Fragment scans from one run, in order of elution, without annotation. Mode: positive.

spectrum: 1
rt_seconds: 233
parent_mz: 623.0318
productMz: [623.0315, 558.0143, 541.0072, 540.0040, 477.9866, 475.9890, 457.9781, 455.9823, 415.9670, 413.9705, 393.9635, 353.9457, 351.9508, 331.9448, 289.9307]
i: [100, 24, 9, 77, 27, 16, 4, 13, 9, 8, 14, 4, 6, 8, 5]

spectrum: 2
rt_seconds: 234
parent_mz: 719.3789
productMz: [388.2099, 387.2069, 387.1681, 386.1621, 374.2303, 374.1931, 373.2258, 373.1900, 372.1785, 371.1749, 370.1628, 369.1938, 369.1599, 357.1939, 356.1808, 355.1781, 354.1711, 353.1637, 340.1508, 339.1472, 329.1625, 312.1547, 311.1508, 257.0641, 245.0619, 202.0412, 188.0240]
i: [3, 17, 3, 3, 4, 4, 20, 24, 23, 100, 3, 6, 12, 8, 6, 31, 44, 29, 6, 26, 8, 7, 34, 12, 7, 18, 8]

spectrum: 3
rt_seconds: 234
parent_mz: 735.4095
productMz: [403.2024, 389.2180, 389.1886, 388.2107, 387.2072, 386.1956, 385.1907, 373.2273, 373.1902, 372.1797, 371.1746, 369.1942, 369.1606, 357.1931, 356.1829, 355.1794, 354.1705, 353.1609, 311.1501]
i: [9, 8, 5, 25, 100, 3, 14, 9, 8, 4, 13, 6, 4, 8, 15, 75, 5, 4, 4]

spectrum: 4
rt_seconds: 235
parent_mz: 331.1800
productMz: [183.0977, 177.0698, 175.0902, 175.0534, 173.0741, 171.0946, 169.0803, 165.0682, 163.0528, 161.0729, 159.0936, 157.0774, 149.0712, 147.0928, 147.0552, 145.0756, 143.0603, 135.0538, 133.0740, 131.0590, 123.0526, 121.0726, 119.0573, 109.0349, 107.0557, 105.0390, 95.0530, 93.0374]
i: [41, 69, 59, 45, 43, 63, 47, 83, 44, 71, 44, 47, 89, 49, 92, 81, 53, 93, 76, 56, 58, 69, 100, 69, 68, 88, 42, 52]

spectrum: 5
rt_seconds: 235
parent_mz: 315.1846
productMz: [205.1034, 177.0696, 175.0905, 171.0943, 163.0527, 161.0726, 159.0935, 159.0568, 157.0774, 149.0715, 149.0347, 147.0918, 147.0558, 145.0766, 143.0598, 135.0542, 133.0749, 131.0591, 121.0734, 121.0364, 119.0567, 109.0713, 109.0345, 107.0555, 105.0396, 93.0374, 91.0218, 81.0355]
i: [32, 100, 25, 29, 34, 43, 38, 23, 34, 91, 20, 25, 28, 35, 26, 61, 55, 50, 42, 27, 61, 21, 23, 57, 62, 48, 35, 30]

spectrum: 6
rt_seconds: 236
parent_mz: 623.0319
productMz: [623.0316, 558.0156, 541.0065, 540.0040, 477.9849, 475.9894, 457.9792, 455.9807, 415.9669, 413.9697, 393.9638, 351.9511, 331.9438, 289.9317]
i: [100, 25, 8, 78, 28, 18, 4, 14, 11, 11, 16, 7, 8, 3]

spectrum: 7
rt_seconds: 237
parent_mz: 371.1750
productMz: [371.1731, 369.1975, 369.1616, 355.1800, 354.1681, 353.1628, 341.1611, 339.1470, 323.1487, 310.1776, 271.1182, 271.0769, 269.1010, 259.0821, 257.0622, 227.0860, 202.0426, 191.0858, 188.0230, 165.0688, 163.0891, 161.0707, 161.0351, 147.0546, 121.0373, 119.0193, 109.0342, 105.0395]
i: [41, 12, 14, 9, 21, 100, 14, 14, 5, 6, 13, 8, 4, 7, 5, 11, 6, 5, 6, 5, 5, 8, 5, 6, 4, 4, 5, 5]

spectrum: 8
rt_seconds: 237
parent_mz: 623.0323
productMz: [623.0319, 558.0153, 541.0063, 540.0044, 477.9864, 475.9896, 457.9786, 455.9832, 415.9664, 413.9704, 395.9589, 393.9643, 351.9510, 331.9435, 290.9136, 289.9320, 287.9334]
i: [100, 24, 9, 75, 30, 15, 4, 12, 9, 9, 3, 15, 6, 7, 3, 4, 3]

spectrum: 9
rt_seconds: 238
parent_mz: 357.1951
productMz: [357.1943, 355.1786, 338.1720, 311.1474, 287.1527, 161.0715, 159.0975, 149.0709, 146.0806, 145.0783, 143.0624, 133.0742, 131.0587, 123.0534, 119.0584, 109.0345, 107.0550, 95.0536, 95.0172]
i: [100, 87, 3, 3, 3, 8, 3, 6, 3, 7, 5, 3, 3, 3, 7, 4, 5, 6, 6]

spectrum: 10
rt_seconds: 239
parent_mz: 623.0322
productMz: [623.0316, 558.0143, 541.0075, 540.0046, 478.9843, 477.9850, 475.9894, 457.9792, 455.9824, 415.9653, 413.9711, 393.9638, 351.9503, 331.9433, 290.9151, 289.9310]
i: [100, 25, 9, 72, 4, 27, 16, 4, 13, 10, 11, 15, 5, 8, 4, 5]

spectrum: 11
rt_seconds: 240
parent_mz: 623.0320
productMz: [623.0314, 558.0144, 541.0063, 540.0043, 477.9853, 475.9886, 457.9784, 455.9832, 415.9661, 413.9713, 393.9626, 351.9533, 331.9452, 291.9267, 289.9307]
i: [100, 23, 8, 68, 26, 15, 5, 11, 10, 9, 15, 5, 6, 3, 4]

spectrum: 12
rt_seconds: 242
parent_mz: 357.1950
productMz: [357.1961, 355.1794, 339.1835, 313.1696, 257.1017, 243.1190, 227.0895, 188.0621, 175.0913, 173.0749, 173.0362, 163.0515, 161.0713, 159.0563, 157.0774, 149.1080, 145.0748, 143.0587, 135.0515, 133.0750, 129.0422, 121.0379, 119.0577, 119.0156, 109.0707, 107.0535, 106.0085, 95.0155]
i: [79, 100, 8, 4, 8, 8, 5, 4, 6, 6, 4, 6, 6, 4, 5, 4, 5, 4, 4, 5, 4, 4, 5, 5, 4, 5, 6, 5]

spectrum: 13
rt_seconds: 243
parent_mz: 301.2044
productMz: [301.2070, 225.1469, 199.1285, 185.1117, 183.0971, 175.0910, 173.1103, 173.0743, 171.0942, 163.0887, 161.0736, 159.0937, 157.0771, 149.0715, 147.0927, 145.0762, 143.0598, 135.0904, 135.0540, 133.0747, 131.0584, 121.0730, 119.0569, 109.0352, 107.0554, 105.0399, 95.0172, 93.0379]
i: [24, 22, 23, 22, 34, 100, 35, 26, 40, 74, 67, 43, 57, 70, 46, 83, 44, 32, 24, 52, 45, 56, 63, 35, 49, 46, 29, 31]

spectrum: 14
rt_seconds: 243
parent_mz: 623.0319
productMz: [623.0317, 558.0150, 541.0070, 540.0038, 477.9860, 475.9887, 457.9778, 455.9846, 415.9660, 413.9692, 393.9631, 351.9519, 331.9428, 289.9309]
i: [100, 25, 8, 79, 27, 16, 5, 15, 10, 10, 15, 4, 9, 5]

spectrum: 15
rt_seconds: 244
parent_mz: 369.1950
productMz: [369.1941, 357.1614, 354.1735, 353.1583, 340.1495, 339.1454, 337.1653, 311.1487, 257.0632, 245.0633, 205.1063, 202.0400, 199.0907, 188.0226, 187.0187, 177.0686, 175.0903, 169.0787, 163.0878, 159.0904, 149.0710, 147.0922, 145.0752, 136.0582, 131.0577, 123.0893, 123.0522, 107.0550]
i: [100, 2, 3, 3, 3, 30, 10, 16, 11, 9, 2, 6, 2, 5, 3, 3, 2, 2, 2, 2, 3, 3, 2, 2, 2, 2, 2, 4]

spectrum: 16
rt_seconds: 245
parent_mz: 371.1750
productMz: [371.1763, 369.1940, 357.1617, 354.1721, 353.1613, 341.1551, 340.1491, 339.1473, 329.1625, 325.1302, 312.1562, 311.1503, 259.0792, 258.0659, 257.0636, 245.0627, 202.0415, 201.0352, 189.0258, 188.0230, 187.0134, 159.0173]
i: [23, 36, 5, 6, 6, 5, 16, 100, 5, 3, 7, 35, 4, 4, 43, 21, 21, 3, 4, 24, 3, 10]

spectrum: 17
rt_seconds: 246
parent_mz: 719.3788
productMz: [387.2058, 373.1869, 372.1784, 371.1747, 370.1991, 369.1953, 355.1758, 354.1711, 353.1630, 343.1789, 340.1516, 339.1475, 329.1627, 312.1545, 311.1507, 257.0634, 245.0625, 202.0411, 188.0237]
i: [6, 7, 26, 100, 5, 22, 12, 44, 22, 7, 5, 23, 5, 6, 31, 9, 5, 16, 7]

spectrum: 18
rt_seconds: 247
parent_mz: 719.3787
productMz: [388.2100, 387.2065, 373.1871, 372.1785, 371.1743, 369.1951, 369.1598, 355.1768, 354.1712, 353.1637, 343.1782, 340.1514, 339.1468, 329.1620, 312.1541, 311.1510, 259.0779, 257.0639, 245.0631, 202.0411, 188.0240]
i: [5, 23, 9, 24, 100, 14, 5, 16, 47, 22, 7, 6, 30, 7, 7, 36, 3, 13, 8, 20, 8]

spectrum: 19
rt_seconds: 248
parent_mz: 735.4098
productMz: [420.2349, 419.2340, 417.2198, 415.2030, 405.1818, 403.2019, 402.2268, 401.2228, 401.1880, 389.2179, 388.2109, 387.2068, 386.1960, 385.1904, 385.1610, 383.2124, 373.1893, 373.1589, 371.1753, 369.1933, 357.1928, 356.1833, 355.1789, 354.1690, 353.1642, 345.1628, 343.2144]
i: [4, 17, 4, 5, 14, 7, 7, 29, 8, 9, 21, 100, 4, 13, 8, 4, 5, 3, 14, 7, 8, 14, 66, 3, 4, 3, 10]

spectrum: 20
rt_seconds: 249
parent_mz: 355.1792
productMz: [355.1784, 353.1619, 345.1678, 339.1906, 339.1536, 337.1667, 325.1711, 311.1474, 299.1517, 279.1148, 269.0871, 261.1018, 259.1147, 251.0800, 241.0975, 233.0693, 227.0416, 225.0583, 219.0507, 191.0546, 185.0299, 177.0705, 165.0000, 163.0886, 159.0097, 149.0718, 140.9979, 109.0354]
i: [100, 4, 2, 2, 7, 2, 4, 2, 2, 4, 2, 3, 3, 6, 2, 4, 4, 2, 3, 2, 2, 2, 2, 2, 2, 5, 3, 2]

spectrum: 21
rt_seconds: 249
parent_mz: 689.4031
productMz: [375.1763, 373.1889, 372.1788, 371.1752, 370.1993, 369.1950, 357.1671, 356.1839, 355.1776, 354.1714, 353.1636, 343.1784, 342.2020, 341.1989, 340.1523, 339.1477, 329.1624, 327.1841, 323.1875, 312.1547, 311.1502, 257.0632, 245.0645, 202.0409, 188.0242, 175.0899]
i: [7, 20, 23, 100, 6, 22, 8, 6, 25, 29, 17, 6, 12, 55, 5, 19, 5, 6, 14, 4, 24, 11, 5, 12, 6, 5]

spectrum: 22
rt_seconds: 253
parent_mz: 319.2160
productMz: [241.1414, 197.1128, 185.1121, 183.0947, 175.0900, 173.1111, 171.0944, 163.0888, 161.0729, 159.0921, 157.0771, 149.0708, 147.0927, 145.0763, 143.0601, 135.0906, 135.0540, 133.0744, 131.0581, 123.0529, 121.0722, 119.0571, 109.0713, 109.0348, 107.0552, 105.0389, 95.0536, 93.0375]
i: [59, 61, 46, 54, 51, 46, 56, 78, 77, 55, 72, 88, 62, 88, 60, 54, 60, 100, 65, 49, 84, 100, 56, 78, 91, 81, 46, 67]

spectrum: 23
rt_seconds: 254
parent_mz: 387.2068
productMz: [387.2078, 385.1919, 373.1888, 371.2085, 370.1934, 359.2039, 357.1631, 356.1813, 355.1787, 353.1632, 345.1945, 341.1656, 339.1511, 329.1626, 327.1801, 315.1446, 301.1373, 287.1103, 263.0732, 235.1206, 217.0325, 191.0862, 161.0760, 159.0569, 157.0762, 133.0772, 119.0571, 84.9258]
i: [100, 61, 4, 4, 5, 4, 12, 26, 94, 6, 6, 6, 8, 6, 12, 4, 4, 7, 5, 4, 5, 7, 5, 4, 4, 5, 4, 9]

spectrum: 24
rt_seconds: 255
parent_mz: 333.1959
productMz: [199.1295, 185.1124, 177.0697, 175.0895, 173.1110, 173.0738, 171.0954, 163.0885, 161.0731, 159.0939, 157.0770, 149.0711, 147.0928, 147.0569, 145.0768, 143.0602, 135.0911, 135.0537, 133.0740, 131.0584, 121.0727, 121.0358, 119.0572, 109.0352, 107.0553, 105.0391, 93.0375, 91.0211]
i: [40, 37, 41, 51, 34, 37, 47, 75, 59, 66, 73, 100, 47, 39, 82, 32, 32, 64, 62, 73, 50, 34, 86, 60, 57, 67, 47, 30]

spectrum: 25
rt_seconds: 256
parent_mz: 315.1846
productMz: [197.1131, 195.0972, 183.0965, 175.0900, 173.0738, 171.0942, 169.0788, 161.0734, 159.0938, 159.0575, 157.0769, 155.0609, 149.0721, 147.0555, 145.0769, 143.0604, 135.0541, 133.0743, 131.0583, 121.0728, 121.0368, 119.0570, 109.0344, 107.0551, 105.0396, 95.0532, 93.0374, 91.0213]
i: [50, 39, 40, 42, 55, 40, 43, 77, 69, 38, 60, 40, 61, 62, 98, 70, 54, 70, 87, 43, 42, 80, 51, 58, 100, 40, 56, 52]

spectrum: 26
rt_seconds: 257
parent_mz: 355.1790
productMz: [355.1786, 353.1631, 340.1982, 339.1783, 325.1694, 323.1501, 314.1987, 309.1351, 297.1786, 297.1313, 272.1349, 257.0992, 215.1270, 175.0886, 163.0902, 159.0955, 159.0555, 157.0791, 149.0698, 143.0585, 133.0750, 125.0670, 121.0362, 119.0572, 112.0211, 105.0385, 89.0256, 84.0476]
i: [100, 17, 4, 4, 3, 3, 3, 3, 4, 5, 3, 5, 4, 3, 3, 3, 6, 4, 6, 4, 5, 3, 5, 5, 3, 3, 6, 4]

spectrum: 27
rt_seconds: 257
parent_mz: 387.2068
productMz: [387.2072, 385.1907, 371.1770, 370.1624, 369.1572, 357.1883, 356.1825, 355.1797, 341.1683, 340.1854, 339.1823, 328.1910, 327.1833, 325.1375, 311.1515, 231.1188, 223.1273, 221.1163, 189.1063, 183.0954, 175.0868, 157.0790, 149.0718, 145.0749, 119.0556, 109.0356, 91.0183, 84.9265]
i: [73, 61, 6, 7, 4, 7, 18, 100, 4, 10, 30, 4, 26, 8, 5, 12, 4, 5, 4, 4, 4, 7, 4, 4, 4, 21, 5, 5]

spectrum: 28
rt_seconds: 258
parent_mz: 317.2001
productMz: [263.1638, 239.1637, 209.1137, 197.1126, 185.1122, 183.0950, 175.0897, 173.1111, 173.0744, 171.0948, 169.0784, 163.0889, 161.0726, 159.0933, 157.0776, 149.0707, 145.0762, 143.0596, 135.0540, 133.0743, 131.0585, 121.0726, 119.0567, 109.0351, 107.0552, 105.0394, 95.0165, 93.0377]
i: [43, 44, 44, 51, 39, 55, 56, 46, 51, 54, 46, 40, 100, 66, 74, 64, 82, 52, 49, 69, 51, 57, 100, 56, 73, 94, 46, 58]

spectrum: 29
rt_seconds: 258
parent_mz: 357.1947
productMz: [357.1945, 355.1794, 340.1923, 300.2201, 241.1417, 217.1026, 213.1069, 175.0880, 173.1094, 173.0726, 171.0943, 169.0806, 163.0474, 161.1118, 161.0730, 159.0927, 159.0582, 157.0769, 149.0721, 145.0774, 143.0594, 133.0752, 131.0575, 121.0716, 119.0558, 109.0344, 107.0545, 95.0530]
i: [92, 100, 7, 8, 6, 6, 7, 7, 11, 10, 7, 6, 6, 6, 15, 9, 6, 8, 8, 8, 6, 11, 6, 7, 6, 15, 6, 7]

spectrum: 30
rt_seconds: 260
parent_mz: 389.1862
productMz: [389.1846, 387.2066, 373.1918, 357.1954, 356.1812, 355.1778, 341.1646, 327.1832, 315.1490, 197.1135]
i: [42, 100, 3, 6, 7, 24, 3, 6, 4, 3]

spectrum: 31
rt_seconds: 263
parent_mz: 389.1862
productMz: [389.1857, 387.2055, 373.1891, 371.1768, 361.1889, 359.1785, 357.1898, 356.1819, 355.1780, 343.1785, 341.1694, 327.1838, 299.1486, 222.1445, 217.0675, 207.0835, 193.0767, 176.0596, 175.1312, 163.0868, 161.0730, 159.0930, 149.0732, 147.0987, 129.0406, 109.0348, 105.0415, 99.0114]
i: [100, 33, 2, 5, 3, 3, 5, 5, 15, 4, 2, 3, 2, 3, 2, 2, 2, 2, 2, 2, 2, 3, 3, 2, 2, 3, 2, 2]

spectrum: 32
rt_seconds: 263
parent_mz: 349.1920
productMz: [187.0899, 179.0860, 177.0692, 175.0896, 173.0738, 169.0779, 165.0677, 161.0723, 159.0934, 157.0774, 151.0876, 151.0504, 149.0718, 147.0560, 145.0768, 143.0596, 135.0546, 133.0744, 131.0586, 121.0730, 119.0566, 109.0710, 109.0344, 107.0556, 105.0387, 95.0163, 93.0355, 81.0355]
i: [31, 31, 26, 32, 27, 31, 67, 90, 29, 27, 100, 28, 54, 48, 39, 26, 53, 79, 32, 25, 50, 26, 39, 54, 46, 33, 27, 25]

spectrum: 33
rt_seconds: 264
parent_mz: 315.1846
productMz: [211.1285, 197.1136, 195.0964, 183.0953, 177.0692, 175.0906, 175.0530, 171.0947, 169.0790, 161.0723, 159.0923, 159.0578, 157.0779, 149.0713, 147.0921, 147.0558, 145.0761, 143.0603, 135.0548, 133.0749, 131.0591, 121.0725, 119.0573, 109.0354, 107.0558, 105.0394, 93.0373, 91.0216]
i: [46, 52, 42, 59, 59, 48, 42, 54, 46, 79, 68, 47, 91, 82, 47, 63, 100, 75, 59, 98, 74, 56, 86, 62, 74, 86, 48, 64]

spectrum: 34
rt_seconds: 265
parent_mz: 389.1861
productMz: [389.1869, 387.2066, 371.1770, 369.1919, 357.1982, 357.1606, 356.1840, 355.1785, 343.1542, 331.1822, 329.1554, 328.1877, 327.1825, 291.1247, 273.1336, 267.0801, 249.1466, 210.0712, 207.0800, 195.0083, 179.0902, 177.0670, 171.0118, 159.0950, 149.0733, 149.0324, 131.0583, 117.0427]
i: [100, 79, 6, 6, 16, 11, 17, 63, 8, 6, 7, 11, 26, 7, 6, 8, 6, 6, 5, 7, 7, 8, 5, 7, 5, 5, 10, 6]

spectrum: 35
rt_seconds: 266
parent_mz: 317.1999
productMz: [263.1654, 239.1632, 197.1140, 183.0961, 175.0895, 173.1104, 171.0946, 169.0797, 163.0886, 161.0727, 159.0935, 157.0775, 149.0718, 147.0914, 145.0763, 143.0603, 135.0540, 133.0746, 131.0587, 123.0534, 121.0731, 121.0368, 119.0571, 109.0351, 107.0553, 105.0398, 93.0375, 91.0216]
i: [45, 45, 42, 44, 66, 52, 47, 45, 48, 93, 61, 72, 100, 46, 88, 67, 51, 76, 58, 43, 90, 40, 82, 61, 80, 78, 69, 53]

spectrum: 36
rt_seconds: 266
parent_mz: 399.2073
productMz: [399.2070, 397.2299, 373.1593, 369.1951, 358.1991, 357.1937, 341.1953, 340.1881, 339.1833, 323.1905, 263.1639, 224.1379, 211.1290, 197.1128, 187.0912, 175.0882, 163.0872, 161.0730, 159.0917, 159.0543, 157.0789, 149.0735, 147.0546, 145.0765, 133.0733, 119.0573, 110.0384, 109.0342]
i: [15, 16, 5, 5, 4, 9, 5, 22, 100, 7, 5, 4, 7, 4, 4, 6, 4, 4, 4, 4, 4, 4, 4, 4, 4, 4, 4, 21]

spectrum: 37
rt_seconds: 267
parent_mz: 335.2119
productMz: [317.1978, 203.1247, 195.0821, 189.1057, 178.0771, 175.0901, 173.0737, 171.0937, 165.0681, 163.0886, 161.0739, 159.0931, 149.0716, 147.0910, 147.0555, 145.0766, 143.0614, 135.0542, 133.0746, 131.0580, 123.0516, 121.0722, 121.0368, 119.0574, 109.0347, 107.0550, 105.0391, 93.0381]
i: [35, 82, 59, 34, 48, 90, 36, 43, 41, 71, 68, 47, 100, 56, 37, 72, 43, 69, 67, 51, 93, 51, 48, 80, 52, 54, 65, 42]

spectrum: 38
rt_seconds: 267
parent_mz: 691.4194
productMz: [359.2030, 358.1985, 357.1948, 356.1850, 355.1781, 340.1882, 339.1836, 324.1913, 323.1878]
i: [3, 22, 100, 5, 7, 8, 31, 8, 37]

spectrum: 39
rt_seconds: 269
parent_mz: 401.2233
productMz: [401.2231, 399.2324, 399.2029, 398.2350, 373.1548, 372.2119, 372.1775, 371.2103, 371.1746, 370.1956, 369.1926, 357.1946, 355.1767, 341.2010, 339.1834, 331.1789, 190.0711, 163.0139, 159.0544, 137.0681]
i: [100, 1, 2, 1, 1, 1, 1, 6, 10, 1, 2, 1, 1, 2, 3, 1, 1, 1, 1, 1]

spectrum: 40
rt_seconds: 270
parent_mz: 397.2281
productMz: [397.2283, 395.2140, 371.2208, 371.1688, 358.1487, 357.1867, 355.1793, 339.1836, 339.1484, 337.1640, 295.0806, 250.9286, 231.0159, 213.1108, 211.1253, 201.1007, 173.0064, 163.0500, 161.0728, 151.0526, 149.0745, 137.0684, 131.0574, 121.0729, 121.0350, 109.0339, 107.0551, 105.0400]
i: [100, 4, 5, 5, 3, 4, 4, 19, 7, 7, 3, 3, 3, 4, 3, 3, 3, 5, 3, 3, 4, 3, 4, 6, 5, 8, 4, 3]

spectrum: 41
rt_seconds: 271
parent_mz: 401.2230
productMz: [401.2225, 399.2062, 385.1906, 385.1609, 373.1541, 371.2086, 371.1709, 369.1847, 357.1891, 357.1642, 355.1738, 343.2187, 341.1999, 340.1850, 339.1821, 323.1823, 303.1430, 295.1102, 289.0893, 287.1127, 285.0966, 215.0876, 185.1135, 159.0577, 143.0598, 135.0551, 121.0366, 84.9258]
i: [100, 34, 6, 6, 8, 6, 8, 5, 5, 5, 6, 5, 13, 5, 16, 8, 11, 5, 6, 12, 6, 5, 5, 6, 5, 7, 5, 6]

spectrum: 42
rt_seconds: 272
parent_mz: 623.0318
productMz: [623.0316, 558.0154, 541.0073, 540.0043, 478.9835, 477.9855, 475.9894, 457.9790, 455.9838, 415.9666, 413.9712, 393.9642, 351.9524, 331.9440, 289.9313, 269.9235]
i: [100, 25, 10, 77, 4, 31, 15, 4, 16, 11, 10, 16, 4, 10, 5, 4]

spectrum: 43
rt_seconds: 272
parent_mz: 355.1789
productMz: [355.1781, 353.1567, 339.1805, 327.1776, 314.1993, 310.1472, 254.1852, 241.1041, 199.0911, 190.0740, 175.0503, 173.1132, 171.0947, 163.0464, 161.0730, 157.0773, 148.0910, 147.0549, 137.0298, 135.0898, 133.0749, 131.0603, 123.0538, 105.0382, 98.9552, 91.0181, 90.9407, 81.0349]
i: [100, 5, 9, 5, 9, 4, 4, 6, 5, 4, 8, 5, 5, 4, 7, 6, 4, 4, 4, 6, 7, 4, 5, 8, 5, 4, 4, 6]

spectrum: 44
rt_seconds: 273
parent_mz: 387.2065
productMz: [387.2061, 385.1901, 371.1758, 369.1973, 359.1757, 357.1902, 356.1827, 355.1781, 339.1838, 329.1659, 327.2281, 327.1747, 325.1996, 317.2048, 291.1931, 287.1141, 285.1352, 239.0519, 223.1257, 217.1078, 201.0676, 183.0959, 161.0750, 149.0733, 147.0939, 145.0746, 109.0336, 105.0398]
i: [100, 31, 6, 5, 6, 11, 23, 61, 15, 4, 5, 5, 5, 6, 4, 5, 5, 4, 4, 4, 4, 5, 5, 5, 5, 4, 4, 6]

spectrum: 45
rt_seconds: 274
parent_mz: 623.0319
productMz: [623.0322, 558.0152, 541.0073, 540.0040, 477.9854, 475.9907, 457.9773, 455.9836, 415.9648, 413.9695, 393.9641, 373.9566, 351.9514, 331.9444, 291.9274, 290.9154, 289.9317, 287.9337]
i: [100, 28, 11, 79, 31, 16, 6, 16, 10, 11, 18, 4, 6, 9, 4, 4, 6, 4]

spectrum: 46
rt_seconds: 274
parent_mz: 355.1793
productMz: [355.1792, 353.1643, 314.1996, 312.1566, 295.1448, 239.1363, 213.1077, 209.0351, 197.1149, 191.0895, 171.0949, 167.0606, 165.0688, 161.0696, 159.0909, 149.0724, 148.0655, 143.0585, 137.0270, 135.0540, 133.0754, 133.0353, 123.0529, 121.0729, 119.0584, 110.0303, 107.0528, 95.0176]
i: [100, 9, 4, 5, 3, 3, 4, 4, 7, 3, 5, 4, 3, 5, 4, 6, 7, 5, 4, 3, 5, 4, 8, 6, 4, 3, 3, 5]

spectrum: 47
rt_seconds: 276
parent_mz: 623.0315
productMz: [623.0317, 558.0158, 541.0075, 540.0045, 477.9853, 475.9906, 457.9778, 455.9834, 415.9659, 413.9709, 393.9645, 353.9458, 351.9515, 331.9434, 289.9312, 269.9231]
i: [100, 28, 10, 79, 29, 17, 5, 12, 13, 12, 17, 4, 5, 9, 4, 3]

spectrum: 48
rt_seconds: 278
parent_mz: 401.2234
productMz: [401.2231, 399.2073, 385.1936, 372.2082, 372.1761, 371.1743, 370.1924, 369.1951, 355.1436, 343.2185, 341.1964, 340.1898, 339.1840, 327.1806, 215.1232, 213.0374, 211.1332, 205.1024, 187.0912, 173.0753, 163.0145, 161.0730, 157.0724, 149.0735, 145.0772, 135.0516, 121.0740, 109.0357]
i: [100, 5, 1, 2, 3, 17, 1, 4, 1, 1, 3, 1, 8, 2, 2, 2, 1, 1, 1, 3, 2, 2, 1, 1, 1, 1, 1, 4]

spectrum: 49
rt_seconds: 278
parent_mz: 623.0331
productMz: [623.0318, 558.0153, 541.0048, 540.0041, 478.9834, 477.9850, 475.9897, 457.9802, 455.9825, 415.9661, 413.9717, 393.9640, 353.9477, 351.9503, 331.9460, 289.9306]
i: [100, 24, 9, 75, 4, 29, 16, 5, 14, 11, 11, 17, 4, 5, 8, 5]

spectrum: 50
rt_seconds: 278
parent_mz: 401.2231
productMz: [401.2233, 399.2054, 373.1806, 372.1792, 371.1749, 369.1975, 341.1999, 340.1880, 339.1822, 331.1769, 245.1371]
i: [100, 4, 2, 10, 51, 7, 3, 2, 4, 4, 3]

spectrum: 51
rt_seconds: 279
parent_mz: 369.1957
productMz: [369.1954, 367.1787, 355.1462, 339.1793, 337.1642, 329.1746, 325.1673, 313.1246, 255.0875, 206.9102, 188.8966, 187.1273, 177.0694, 176.0929, 175.0923, 175.0539, 173.1084, 161.0738, 159.0584, 157.0771, 151.0892, 149.0717, 132.9990, 131.0571, 121.0738, 119.0625, 105.0410, 81.0364]
i: [100, 2, 2, 4, 7, 1, 2, 1, 1, 2, 1, 1, 2, 1, 1, 1, 1, 2, 1, 1, 1, 2, 1, 2, 1, 1, 1, 1]

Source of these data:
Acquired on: maXis
Sample: run type: standard
Title: Soft Coral Lobophytum in Sabang Island 2020
